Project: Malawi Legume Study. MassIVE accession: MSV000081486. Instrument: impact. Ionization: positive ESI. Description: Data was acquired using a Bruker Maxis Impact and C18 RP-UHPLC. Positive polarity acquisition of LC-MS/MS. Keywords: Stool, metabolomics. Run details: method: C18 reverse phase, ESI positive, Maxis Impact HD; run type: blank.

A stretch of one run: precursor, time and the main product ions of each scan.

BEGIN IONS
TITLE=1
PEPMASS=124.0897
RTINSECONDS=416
123.057 2
123.093 17
123.873 4
124.042 3
124.088 100
END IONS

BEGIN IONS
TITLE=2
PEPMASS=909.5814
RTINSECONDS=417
158.966 5
440.854 7
487.271 5
531.314 5
815.456 5
824.932 6
865.589 6
905.630 11
906.632 6
909.583 100
END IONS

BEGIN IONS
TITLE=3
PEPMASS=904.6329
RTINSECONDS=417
87.044 40
183.068 14
186.084 17
251.050 14
316.965 19
385.404 14
448.971 13
666.891 14
863.518 20
904.640 100
END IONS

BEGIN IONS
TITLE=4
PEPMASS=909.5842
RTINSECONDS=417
145.088 6
314.058 6
371.247 7
453.341 7
812.844 6
863.588 11
864.581 9
905.641 7
906.643 12
909.587 100
END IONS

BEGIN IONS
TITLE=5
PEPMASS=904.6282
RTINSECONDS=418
87.045 100
131.073 56
167.074 51
251.900 48
405.910 52
586.880 48
677.309 49
741.323 57
805.021 51
863.582 57
END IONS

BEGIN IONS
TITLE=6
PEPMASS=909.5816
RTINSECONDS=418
161.000 7
320.982 8
357.243 8
445.763 7
520.327 8
864.578 11
905.629 10
905.685 8
906.655 8
909.590 100
END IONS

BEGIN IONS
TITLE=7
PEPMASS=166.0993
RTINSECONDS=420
82.993 5
83.026 4
84.958 10
124.087 65
149.031 5
151.016 5
156.965 8
166.099 100
END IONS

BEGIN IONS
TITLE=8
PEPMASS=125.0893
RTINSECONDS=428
83.061 94
84.065 100
116.973 75
END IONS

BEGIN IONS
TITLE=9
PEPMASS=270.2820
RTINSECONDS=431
80.950 8
133.083 9
187.100 5
211.223 12
230.140 13
251.230 9
270.285 100
END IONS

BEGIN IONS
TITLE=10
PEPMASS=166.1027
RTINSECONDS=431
82.030 8
83.061 12
84.955 6
109.040 4
123.101 5
124.088 47
125.055 5
125.084 5
148.072 4
166.101 100
END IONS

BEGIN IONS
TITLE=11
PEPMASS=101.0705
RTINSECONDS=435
100.074 12
100.115 17
100.950 5
101.072 100
101.107 7
END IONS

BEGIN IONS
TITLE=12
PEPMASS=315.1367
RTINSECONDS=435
99.083 5
105.033 16
106.035 5
149.062 100
150.065 14
213.040 5
239.122 5
262.953 5
308.906 6
313.128 7
END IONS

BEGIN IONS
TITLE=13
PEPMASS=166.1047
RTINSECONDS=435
84.042 4
107.064 19
124.088 66
125.072 3
125.089 9
148.089 5
149.062 5
149.114 7
151.072 6
166.101 100
END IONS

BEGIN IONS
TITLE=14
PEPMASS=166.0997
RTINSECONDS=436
84.046 7
84.961 5
124.088 100
125.072 9
138.104 4
150.073 6
151.013 4
162.009 3
166.099 66
END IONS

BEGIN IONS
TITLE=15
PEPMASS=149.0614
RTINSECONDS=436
105.035 11
106.039 7
110.088 8
120.069 5
149.061 100
END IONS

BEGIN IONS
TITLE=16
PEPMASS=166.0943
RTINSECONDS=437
84.049 4
120.054 4
124.088 100
125.071 3
125.095 6
148.084 7
END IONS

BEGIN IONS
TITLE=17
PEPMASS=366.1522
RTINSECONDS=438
122.092 59
159.116 56
195.972 54
208.111 100
211.031 54
282.033 82
309.010 67
309.153 54
354.813 59
364.170 77
END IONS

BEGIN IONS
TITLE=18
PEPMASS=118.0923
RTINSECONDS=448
94.944 100
END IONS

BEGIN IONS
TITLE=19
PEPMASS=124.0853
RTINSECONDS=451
79.054 1
82.068 2
83.064 3
106.072 1
107.061 2
124.088 100
END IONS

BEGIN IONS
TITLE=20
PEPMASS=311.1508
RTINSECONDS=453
151.115 8
168.051 6
221.856 6
231.215 7
235.124 7
254.138 9
267.161 6
270.284 100
271.288 25
293.257 8
END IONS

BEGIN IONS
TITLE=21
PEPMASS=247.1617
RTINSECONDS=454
124.087 100
187.053 9
189.097 6
205.123 6
208.112 9
219.079 6
221.104 9
221.157 19
END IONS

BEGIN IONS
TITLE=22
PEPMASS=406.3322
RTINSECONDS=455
190.865 10
202.863 8
271.323 6
283.021 9
315.147 7
337.091 7
360.335 20
375.142 6
388.961 9
406.336 100
END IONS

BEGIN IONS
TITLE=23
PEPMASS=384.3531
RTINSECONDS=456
83.083 13
93.067 9
100.079 9
100.115 10
135.119 14
181.087 17
303.310 9
338.307 14
338.349 100
339.353 14
END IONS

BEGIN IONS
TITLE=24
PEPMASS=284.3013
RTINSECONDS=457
97.100 5
125.063 6
137.139 6
181.167 8
182.083 7
184.095 6
221.175 5
243.127 7
261.889 7
284.300 100
END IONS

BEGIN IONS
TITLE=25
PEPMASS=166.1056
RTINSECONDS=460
81.045 4
107.059 10
109.078 2
124.088 100
125.063 3
125.091 4
125.987 3
136.097 3
148.088 7
END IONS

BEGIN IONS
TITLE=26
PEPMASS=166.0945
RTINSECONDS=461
81.044 8
83.062 7
84.042 5
124.088 100
125.056 5
125.086 11
147.094 9
148.088 15
149.091 6
162.009 6
END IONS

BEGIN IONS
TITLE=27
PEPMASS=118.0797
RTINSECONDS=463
76.934 100
91.058 91
END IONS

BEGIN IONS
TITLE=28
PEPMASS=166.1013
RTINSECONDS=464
81.044 5
123.101 5
124.025 5
124.059 5
124.089 82
125.062 7
125.086 10
138.099 5
148.090 8
166.099 100
END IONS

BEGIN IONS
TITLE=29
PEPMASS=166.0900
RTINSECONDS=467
81.043 4
84.045 4
107.060 4
123.094 6
124.088 100
125.059 4
125.093 13
126.076 4
148.090 9
149.075 8
END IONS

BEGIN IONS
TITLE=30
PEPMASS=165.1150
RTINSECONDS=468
120.079 6
122.041 4
123.091 4
123.986 8
124.087 100
125.074 9
148.092 4
150.083 4
END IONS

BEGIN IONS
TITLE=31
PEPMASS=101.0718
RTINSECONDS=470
83.086 5
101.073 100
END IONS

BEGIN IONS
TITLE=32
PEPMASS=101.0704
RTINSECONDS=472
83.087 9
85.037 5
88.005 5
101.074 100
END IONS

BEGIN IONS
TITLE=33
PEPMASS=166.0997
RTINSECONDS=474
81.042 3
84.047 7
85.040 4
107.064 3
122.078 3
124.088 93
125.074 7
125.904 3
148.085 5
166.101 100
END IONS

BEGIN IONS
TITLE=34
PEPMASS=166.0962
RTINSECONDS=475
81.042 8
84.043 7
123.988 5
124.061 10
124.088 100
125.075 7
125.093 5
126.076 6
139.089 4
148.088 11
END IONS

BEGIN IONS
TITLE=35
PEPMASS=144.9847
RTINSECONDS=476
85.039 27
87.021 6
104.047 22
117.963 8
117.985 5
119.975 5
121.968 100
131.966 4
144.985 53
END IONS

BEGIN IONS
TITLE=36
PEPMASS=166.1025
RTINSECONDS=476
84.047 2
108.063 2
121.970 3
124.088 63
125.086 3
149.085 5
151.012 4
166.100 100
END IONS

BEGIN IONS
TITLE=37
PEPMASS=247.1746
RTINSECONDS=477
124.062 8
124.088 100
148.087 7
160.087 8
165.116 18
166.112 7
179.977 7
189.093 10
206.150 6
245.203 11
END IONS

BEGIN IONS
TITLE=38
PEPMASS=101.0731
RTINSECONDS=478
83.085 3
89.005 3
101.072 100
END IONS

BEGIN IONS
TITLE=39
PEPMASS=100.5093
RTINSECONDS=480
83.086 100
89.009 35
96.996 35
98.008 64
END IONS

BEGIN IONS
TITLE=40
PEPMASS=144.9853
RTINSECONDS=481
85.038 8
85.065 8
102.070 8
104.036 9
121.969 100
123.968 15
129.022 5
131.960 17
144.984 26
END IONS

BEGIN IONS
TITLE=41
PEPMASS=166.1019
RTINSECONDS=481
84.047 4
98.062 5
124.089 100
125.068 6
125.085 5
133.973 4
148.101 7
149.094 4
150.066 4
166.101 82
END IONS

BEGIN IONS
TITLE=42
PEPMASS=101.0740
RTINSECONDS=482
80.527 4
83.089 11
89.506 7
101.072 100
END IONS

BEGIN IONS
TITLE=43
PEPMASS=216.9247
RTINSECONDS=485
80.949 100
90.974 76
105.036 40
133.931 37
147.090 47
148.087 25
148.940 31
151.946 28
162.107 23
201.114 37
END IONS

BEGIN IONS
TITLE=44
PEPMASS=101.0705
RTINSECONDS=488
83.088 13
101.071 100
END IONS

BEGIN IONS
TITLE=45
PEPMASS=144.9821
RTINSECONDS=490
85.042 20
86.036 5
87.019 4
102.070 5
103.046 5
103.958 9
104.046 14
121.968 100
131.963 7
144.984 64
END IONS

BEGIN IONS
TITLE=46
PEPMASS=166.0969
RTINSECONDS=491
83.060 3
84.048 3
107.066 3
109.082 3
120.055 3
124.088 100
125.074 9
135.068 4
148.082 4
149.085 3
END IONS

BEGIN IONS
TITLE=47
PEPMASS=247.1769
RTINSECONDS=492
107.969 5
124.088 100
148.090 10
165.117 7
181.975 6
205.045 5
205.112 5
206.143 6
228.130 5
230.146 7
END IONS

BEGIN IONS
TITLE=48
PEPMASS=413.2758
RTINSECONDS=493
98.923 81
163.113 100
189.021 70
245.944 65
250.267 68
285.824 70
286.812 65
296.923 100
341.133 73
411.372 92
END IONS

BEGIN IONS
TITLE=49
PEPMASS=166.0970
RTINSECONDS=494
84.044 3
123.087 3
124.089 92
125.081 8
139.118 3
143.975 3
148.086 11
151.015 3
163.996 3
166.100 100
END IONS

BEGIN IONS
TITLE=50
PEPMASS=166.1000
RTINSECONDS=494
80.948 2
81.071 2
83.060 2
84.039 3
124.089 67
125.056 3
125.072 7
126.075 3
148.088 8
166.100 100
END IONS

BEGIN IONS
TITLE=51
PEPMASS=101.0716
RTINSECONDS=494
98.007 4
101.073 100
END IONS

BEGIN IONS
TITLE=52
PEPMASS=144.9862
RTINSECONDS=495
85.041 8
86.043 7
121.968 100
122.967 3
123.961 10
129.028 3
131.965 27
135.996 4
144.984 29
END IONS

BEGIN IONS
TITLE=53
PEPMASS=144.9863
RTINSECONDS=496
85.043 13
86.045 4
103.049 5
121.968 100
123.963 7
128.077 3
129.031 2
131.965 11
144.985 19
END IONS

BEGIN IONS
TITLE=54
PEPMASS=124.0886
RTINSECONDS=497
83.062 1
97.059 1
107.061 1
115.965 1
116.977 1
124.089 100
END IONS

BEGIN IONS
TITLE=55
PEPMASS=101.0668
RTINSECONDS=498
83.069 97
83.087 57
89.003 100
END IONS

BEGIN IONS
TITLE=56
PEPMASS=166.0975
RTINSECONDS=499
84.049 4
97.078 2
109.079 2
122.087 2
124.089 100
125.086 10
148.089 9
149.093 3
150.066 3
166.101 91
END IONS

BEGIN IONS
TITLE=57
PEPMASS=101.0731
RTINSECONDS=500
83.086 2
101.073 100
END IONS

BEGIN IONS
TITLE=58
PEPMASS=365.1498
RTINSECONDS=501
148.053 48
151.014 36
169.033 27
184.895 100
196.020 38
226.960 89
252.883 36
255.907 30
277.137 26
END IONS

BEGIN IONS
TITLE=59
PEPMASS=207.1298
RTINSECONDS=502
84.962 8
124.076 10
124.089 10
148.089 24
150.069 13
165.115 35
166.096 11
180.123 9
190.092 8
207.128 100
END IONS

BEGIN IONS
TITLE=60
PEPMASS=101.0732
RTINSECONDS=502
74.939 5
83.064 4
83.091 14
98.009 8
101.073 100
END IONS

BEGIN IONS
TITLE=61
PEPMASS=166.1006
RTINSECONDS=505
81.043 2
83.051 2
85.044 4
109.066 2
110.026 3
124.089 72
125.076 4
125.093 6
149.090 6
166.100 100
END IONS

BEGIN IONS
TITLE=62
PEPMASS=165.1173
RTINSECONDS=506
83.062 12
84.045 4
107.061 20
124.089 100
125.073 10
126.079 5
126.102 7
148.089 19
149.082 8
165.117 58
END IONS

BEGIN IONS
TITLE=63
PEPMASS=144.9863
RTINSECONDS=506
85.041 8
101.073 2
104.049 11
107.067 2
121.969 100
122.963 3
123.967 9
131.962 8
144.985 50
END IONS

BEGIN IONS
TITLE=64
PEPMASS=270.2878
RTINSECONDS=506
124.090 8
147.022 8
187.109 7
211.039 7
212.108 8
228.127 8
230.147 26
233.083 9
242.149 8
270.284 100
END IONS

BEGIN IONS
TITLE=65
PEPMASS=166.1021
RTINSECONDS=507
81.038 2
83.061 2
107.064 3
124.089 64
125.086 5
147.095 2
148.090 7
149.086 2
164.105 2
166.102 100
END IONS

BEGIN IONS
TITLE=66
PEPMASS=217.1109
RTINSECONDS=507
80.947 10
83.089 5
90.978 32
144.085 5
147.098 5
148.946 10
165.085 5
177.080 7
177.104 5
217.110 100
END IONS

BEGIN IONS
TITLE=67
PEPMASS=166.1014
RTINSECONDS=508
84.045 3
108.064 3
122.092 2
124.089 85
125.073 9
125.094 3
126.079 3
137.105 2
148.092 4
166.101 100
END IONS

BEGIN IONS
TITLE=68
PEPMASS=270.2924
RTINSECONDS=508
80.952 63
132.987 23
135.004 31
148.092 24
199.107 21
199.183 25
230.147 100
231.138 52
244.820 24
253.222 21
END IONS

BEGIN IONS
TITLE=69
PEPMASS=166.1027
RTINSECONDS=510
81.043 3
82.024 3
84.043 3
108.076 4
124.086 100
125.087 11
126.094 3
148.086 6
149.089 6
150.065 3
END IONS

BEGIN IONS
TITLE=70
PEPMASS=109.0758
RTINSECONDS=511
97.014 18
109.076 100
END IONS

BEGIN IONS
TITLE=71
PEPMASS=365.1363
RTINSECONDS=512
90.975 16
151.093 7
158.965 9
168.041 7
184.889 16
226.951 17
233.086 7
307.141 7
335.188 6
365.135 100
END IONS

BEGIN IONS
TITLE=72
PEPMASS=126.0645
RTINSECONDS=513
84.066 5
85.034 6
97.058 7
108.042 5
115.965 13
116.971 5
124.087 7
126.065 100
END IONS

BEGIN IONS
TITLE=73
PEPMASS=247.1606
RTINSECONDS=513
80.945 6
87.977 7
124.086 100
125.087 14
136.087 4
148.086 7
162.905 3
163.097 3
189.113 10
206.137 9
END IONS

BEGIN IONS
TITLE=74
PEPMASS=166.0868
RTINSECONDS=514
84.044 12
107.060 13
108.007 3
123.918 3
124.086 100
125.086 11
127.051 3
148.088 8
149.073 3
150.072 4
END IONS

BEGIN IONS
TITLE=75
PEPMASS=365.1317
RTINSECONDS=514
157.996 22
158.965 100
191.108 31
203.049 23
226.951 39
239.090 27
262.110 33
314.991 26
347.092 24
360.970 23
END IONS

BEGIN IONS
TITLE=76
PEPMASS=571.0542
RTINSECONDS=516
175.136 12
184.888 11
215.139 15
273.188 9
282.276 8
344.787 8
346.785 12
528.333 8
568.565 19
571.053 100
END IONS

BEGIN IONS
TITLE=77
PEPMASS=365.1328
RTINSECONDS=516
89.061 6
123.043 6
152.063 5
185.892 6
193.125 7
226.953 13
237.118 6
252.879 11
363.176 7
365.138 100
END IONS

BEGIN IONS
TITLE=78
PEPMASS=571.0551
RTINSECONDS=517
99.079 5
117.091 11
135.107 5
184.889 8
186.119 7
247.835 10
273.196 5
284.813 5
569.291 5
571.054 100
END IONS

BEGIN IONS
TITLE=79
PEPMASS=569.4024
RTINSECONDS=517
90.974 59
117.088 47
186.123 100
215.105 42
226.954 58
233.030 48
267.138 41
475.905 57
566.614 49
567.569 47
END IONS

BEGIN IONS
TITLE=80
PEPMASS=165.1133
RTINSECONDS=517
83.060 4
84.046 9
121.089 3
123.092 5
124.085 100
125.073 18
147.090 5
148.065 5
149.086 5
165.112 82
END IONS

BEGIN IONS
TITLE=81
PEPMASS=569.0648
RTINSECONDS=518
81.030 100
99.081 81
117.091 90
158.966 36
184.888 78
186.126 46
215.146 87
273.196 41
286.861 52
430.916 53
END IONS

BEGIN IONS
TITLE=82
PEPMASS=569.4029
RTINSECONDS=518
81.032 58
117.091 100
184.889 85
186.125 81
226.956 68
233.172 90
244.169 57
285.821 61
337.108 60
362.926 57
END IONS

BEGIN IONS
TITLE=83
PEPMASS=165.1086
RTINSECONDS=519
83.056 5
106.062 5
120.967 6
123.054 7
124.086 100
125.071 7
125.087 13
148.090 14
159.799 6
165.112 52
END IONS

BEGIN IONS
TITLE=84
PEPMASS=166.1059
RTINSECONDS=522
83.060 4
84.043 4
97.065 2
109.074 2
124.087 100
125.072 14
126.091 3
138.100 2
148.088 12
149.078 5
END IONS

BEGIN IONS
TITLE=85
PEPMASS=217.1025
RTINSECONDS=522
80.947 16
87.981 7
90.977 20
117.040 6
121.918 10
149.108 7
157.023 6
160.109 5
174.094 6
217.104 100
END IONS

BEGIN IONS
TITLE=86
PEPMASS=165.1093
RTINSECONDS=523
81.043 6
82.066 3
83.061 10
108.062 4
124.087 100
125.059 3
125.077 8
126.082 4
138.065 4
148.086 6
END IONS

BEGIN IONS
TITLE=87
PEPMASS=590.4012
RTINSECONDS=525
117.090 8
170.095 6
175.141 6
184.883 8
186.124 7
247.824 5
349.163 5
587.552 100
588.557 37
590.397 66
END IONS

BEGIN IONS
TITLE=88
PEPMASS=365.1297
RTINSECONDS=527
83.060 4
90.976 13
158.949 5
179.112 4
184.892 5
213.098 5
252.876 8
363.117 6
363.181 6
365.134 100
END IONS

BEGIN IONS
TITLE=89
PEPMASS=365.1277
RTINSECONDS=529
90.976 32
158.962 100
184.889 71
185.878 21
220.947 21
226.952 62
293.125 39
294.944 23
322.966 27
363.151 34
END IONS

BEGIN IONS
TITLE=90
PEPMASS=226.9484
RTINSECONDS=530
87.093 4
90.976 100
91.983 5
118.981 4
124.047 5
152.005 4
158.945 10
158.964 42
159.969 5
201.088 5
END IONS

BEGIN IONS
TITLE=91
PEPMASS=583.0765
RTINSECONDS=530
117.088 100
158.967 35
159.137 36
184.894 41
185.117 38
331.237 50
399.931 35
410.293 35
445.285 49
581.531 36
END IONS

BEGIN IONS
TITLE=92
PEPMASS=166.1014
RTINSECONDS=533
83.060 4
109.003 2
121.079 2
124.059 3
124.086 100
125.070 8
126.063 3
126.127 3
148.085 3
149.092 2
END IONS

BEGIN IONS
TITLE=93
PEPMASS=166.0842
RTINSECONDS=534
81.043 3
83.062 7
84.046 3
97.049 2
107.062 3
124.086 100
125.074 7
148.087 16
149.087 4
END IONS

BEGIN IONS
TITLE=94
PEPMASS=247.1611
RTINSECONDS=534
107.966 9
120.987 5
124.086 100
125.094 9
126.057 4
148.087 12
188.090 4
190.008 4
204.114 4
206.139 9
END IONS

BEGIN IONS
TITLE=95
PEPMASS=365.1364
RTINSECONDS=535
90.976 7
158.963 10
184.886 7
226.955 6
234.064 4
252.874 3
331.338 3
343.826 3
363.131 4
365.135 100
END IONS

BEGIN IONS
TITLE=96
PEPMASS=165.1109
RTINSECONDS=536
83.059 7
107.060 5
123.063 3
123.089 6
124.086 100
125.071 8
125.087 7
137.091 3
148.086 11
165.113 37
END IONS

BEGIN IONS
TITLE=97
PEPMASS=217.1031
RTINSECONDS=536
80.947 11
90.975 8
134.072 5
148.934 3
200.101 5
215.053 3
217.104 100
END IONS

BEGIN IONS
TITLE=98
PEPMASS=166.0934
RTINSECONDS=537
81.037 4
84.046 7
107.059 4
109.003 4
124.087 100
125.050 4
125.084 12
126.050 4
148.085 10
151.046 4
END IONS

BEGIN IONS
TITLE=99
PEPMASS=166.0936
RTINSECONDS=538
81.043 3
83.060 2
99.054 2
107.059 3
122.086 2
124.086 100
125.073 6
125.086 10
148.085 7
149.082 9
END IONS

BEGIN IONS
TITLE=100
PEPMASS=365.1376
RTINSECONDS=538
119.086 3
158.964 3
168.037 7
182.907 4
184.888 7
226.950 17
227.951 4
235.116 4
348.268 3
365.134 100
END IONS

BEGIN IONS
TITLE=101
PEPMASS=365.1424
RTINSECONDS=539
149.017 19
158.966 75
181.045 17
184.890 100
219.061 16
223.985 16
226.955 75
227.086 19
252.882 22
261.989 18
END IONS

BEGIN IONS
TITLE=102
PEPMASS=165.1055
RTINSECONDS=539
82.019 6
84.045 7
107.060 7
111.037 4
123.093 12
124.086 100
125.087 7
137.109 4
147.091 6
148.085 16
END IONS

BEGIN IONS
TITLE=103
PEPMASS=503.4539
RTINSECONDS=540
190.910 17
270.980 14
281.026 17
320.864 25
321.871 20
334.995 15
337.116 17
501.229 19
501.341 27
503.450 100
END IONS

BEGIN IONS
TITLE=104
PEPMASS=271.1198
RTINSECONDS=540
124.089 33
131.065 24
138.100 33
172.084 25
184.890 34
230.144 100
231.121 45
231.146 40
254.239 34
271.117 63
END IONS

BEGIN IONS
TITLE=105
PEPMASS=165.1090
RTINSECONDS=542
83.057 4
84.042 6
122.083 4
124.004 4
124.087 100
125.053 4
125.085 10
148.083 8
149.075 6
165.111 27
END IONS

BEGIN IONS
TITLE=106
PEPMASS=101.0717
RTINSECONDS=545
83.084 3
101.071 100
END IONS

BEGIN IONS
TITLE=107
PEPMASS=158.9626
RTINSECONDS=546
90.977 100
99.059 7
114.050 4
115.052 4
135.973 4
140.050 5
END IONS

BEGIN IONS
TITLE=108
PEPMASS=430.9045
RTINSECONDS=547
90.977 18
190.900 9
226.952 100
238.903 11
244.986 8
270.897 9
365.139 9
428.296 26
428.340 9
429.284 30
END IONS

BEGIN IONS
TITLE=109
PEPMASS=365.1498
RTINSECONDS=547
90.977 100
158.935 19
158.966 80
184.890 32
213.993 19
226.949 57
239.083 24
252.872 25
263.957 17
363.284 23
END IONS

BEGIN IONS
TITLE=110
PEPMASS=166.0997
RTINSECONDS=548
81.043 3
83.061 2
84.045 6
107.064 1
123.089 2
124.086 52
125.073 6
148.084 2
149.084 1
166.097 100
END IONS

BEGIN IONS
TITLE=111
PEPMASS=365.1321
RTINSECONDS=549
90.976 6
152.968 5
158.965 21
184.889 6
217.143 6
226.952 16
233.948 6
260.240 4
298.978 6
365.136 100
END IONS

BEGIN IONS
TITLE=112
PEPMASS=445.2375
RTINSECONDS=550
90.974 16
331.941 15
375.227 19
379.177 10
399.234 19
399.930 12
400.235 11
443.242 14
443.335 100
445.236 96
END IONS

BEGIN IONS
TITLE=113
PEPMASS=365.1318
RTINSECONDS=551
90.977 11
95.092 3
158.965 21
184.898 3
188.048 3
226.950 13
252.874 4
363.177 4
363.323 3
365.136 100
END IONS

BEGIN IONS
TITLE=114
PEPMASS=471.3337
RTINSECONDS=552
87.977 7
88.083 7
173.987 8
200.950 6
225.074 7
233.025 9
295.896 9
469.336 11
469.391 9
471.328 100
END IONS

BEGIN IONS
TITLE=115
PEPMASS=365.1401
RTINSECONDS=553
90.975 15
140.890 5
153.054 4
158.963 29
160.965 4
182.889 4
226.949 11
252.878 8
263.217 4
365.135 100
END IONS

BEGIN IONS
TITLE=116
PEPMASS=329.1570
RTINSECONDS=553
87.978 12
90.978 33
99.080 9
149.059 15
207.128 47
225.118 9
255.119 10
269.139 9
271.291 9
329.157 100
END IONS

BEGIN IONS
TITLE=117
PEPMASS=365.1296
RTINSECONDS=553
90.976 19
109.065 3
158.943 4
158.962 5
160.975 3
184.893 4
226.954 9
250.872 3
350.305 3
365.135 100
END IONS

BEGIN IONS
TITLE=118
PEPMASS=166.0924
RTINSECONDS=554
81.040 3
83.058 7
84.044 3
107.059 4
123.046 3
124.086 100
125.078 9
126.077 3
148.089 7
150.068 3
END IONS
